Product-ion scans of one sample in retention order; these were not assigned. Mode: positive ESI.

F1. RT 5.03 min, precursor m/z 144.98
121.97;1000
123.96;59
131.96;123
144.98;748

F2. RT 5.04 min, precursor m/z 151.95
89.06;139
98.98;153
107.96;1000
109.96;190
124.01;171
125.97;111
129.98;120
130.55;120
131.97;130
135.10;144
139.56;125
142.02;148
148.57;130
151.95;269

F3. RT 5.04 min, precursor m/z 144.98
121.97;1000
123.96;74
131.96;125
144.98;602

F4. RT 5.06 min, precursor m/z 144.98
121.97;1000
123.96;67
131.96;116
144.98;662

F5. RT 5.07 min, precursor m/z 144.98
121.97;1000
123.96;48
131.96;110
144.98;579

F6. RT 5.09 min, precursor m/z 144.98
121.97;1000
123.96;65
131.96;136
144.98;597

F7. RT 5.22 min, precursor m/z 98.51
78.00;38
86.01;33
87.00;540
87.50;93
95.01;64
96.01;359
96.51;45
98.51;1000

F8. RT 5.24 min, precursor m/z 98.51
78.00;21
87.00;471
95.01;54
96.01;442
96.51;31
98.51;1000
98.67;25

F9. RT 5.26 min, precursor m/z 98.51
86.00;53
87.00;430
87.50;75
89.51;27
92.95;25
96.01;595
96.51;46
97.01;48
98.51;1000
98.64;25

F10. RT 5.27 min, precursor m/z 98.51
87.00;599
87.21;27
87.51;61
88.00;56
90.94;26
95.51;50
96.01;405
98.51;1000

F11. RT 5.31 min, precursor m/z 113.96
89.00;32
90.95;260
91.00;192
92.00;64
92.95;37
100.01;32
101.01;29
101.51;48
102.51;375
103.01;32
103.51;144
108.96;87
110.51;55
113.96;1000

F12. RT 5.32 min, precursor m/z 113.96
89.00;22
90.95;354
91.00;103
92.00;30
100.01;51
100.94;53
102.51;498
103.01;43
103.51;264
108.96;100
109.02;27
110.51;55
111.51;38
113.96;1000

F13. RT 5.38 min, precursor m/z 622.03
177.11;59
226.10;76
243.94;68
245.94;152
269.93;53
290.92;53
331.95;80
477.99;107
540.00;111
547.42;51
558.01;98
601.26;56
621.97;76
622.03;1000

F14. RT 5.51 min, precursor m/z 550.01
115.96;73
133.97;191
209.95;61
275.91;54
278.39;55
404.90;57
458.61;83
476.78;62
480.84;57
525.99;125
526.99;1000
527.49;206
528.01;66
538.50;132

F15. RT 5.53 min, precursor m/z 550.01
184.95;133
218.43;133
243.16;142
245.93;261
252.95;202
256.95;147
271.94;147
280.95;138
342.92;151
385.45;147
386.49;193
511.04;174
526.99;1000
529.45;133

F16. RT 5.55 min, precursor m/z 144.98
121.97;1000
123.96;47
131.96;138
144.98;415

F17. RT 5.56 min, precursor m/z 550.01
113.97;234
115.96;383
128.96;139
129.94;177
184.95;172
242.45;148
247.93;215
277.38;254
290.54;148
408.96;153
523.73;167
526.99;1000
527.49;302
549.97;158

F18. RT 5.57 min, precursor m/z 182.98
97.97;60
113.96;127
130.97;45
131.97;105
141.96;571
142.96;46
159.97;1000
160.97;70
177.98;101

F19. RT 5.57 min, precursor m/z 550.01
115.95;213
151.98;96
162.93;96
210.01;134
363.89;124
363.96;105
426.49;102
507.39;111
523.03;96
526.99;1000
527.50;268
528.62;150
530.00;159
538.49;156

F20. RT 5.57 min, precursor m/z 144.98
121.97;1000
123.96;64
131.96;135
144.98;567

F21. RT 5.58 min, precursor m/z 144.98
121.97;1000
123.96;52
131.96;111
144.98;665

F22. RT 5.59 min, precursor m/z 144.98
121.97;1000
131.96;105
144.98;567

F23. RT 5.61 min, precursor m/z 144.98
121.97;1000
123.96;76
131.96;151
144.98;498

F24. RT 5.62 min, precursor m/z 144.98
121.97;1000
123.96;70
131.96;137
144.98;372

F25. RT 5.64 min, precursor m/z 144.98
121.97;1000
123.96;81
131.96;122
144.98;503

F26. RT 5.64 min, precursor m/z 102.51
79.02;133
88.02;1000
91.00;303
92.00;166
96.01;133
97.03;403
99.01;203
99.53;639
99.56;75
100.01;278
102.51;336

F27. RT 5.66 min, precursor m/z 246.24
101.05;189
113.96;155
144.98;107
145.95;141
149.98;126
185.99;136
201.98;117
204.52;117
214.00;117
221.86;121
222.02;141
222.96;117
227.18;141
246.24;1000

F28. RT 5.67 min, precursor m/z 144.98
121.97;1000
123.96;61
131.96;121
144.98;534

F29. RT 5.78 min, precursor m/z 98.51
78.00;25
78.50;27
87.00;402
87.51;30
90.95;30
96.01;470
96.51;23
96.66;20
97.01;52
98.51;1000

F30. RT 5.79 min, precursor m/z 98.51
78.00;92
82.99;25
86.50;57
87.00;375
88.00;35
89.50;69
95.03;18
96.01;425
98.51;1000

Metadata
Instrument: maXis 4G
Run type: blank
Title: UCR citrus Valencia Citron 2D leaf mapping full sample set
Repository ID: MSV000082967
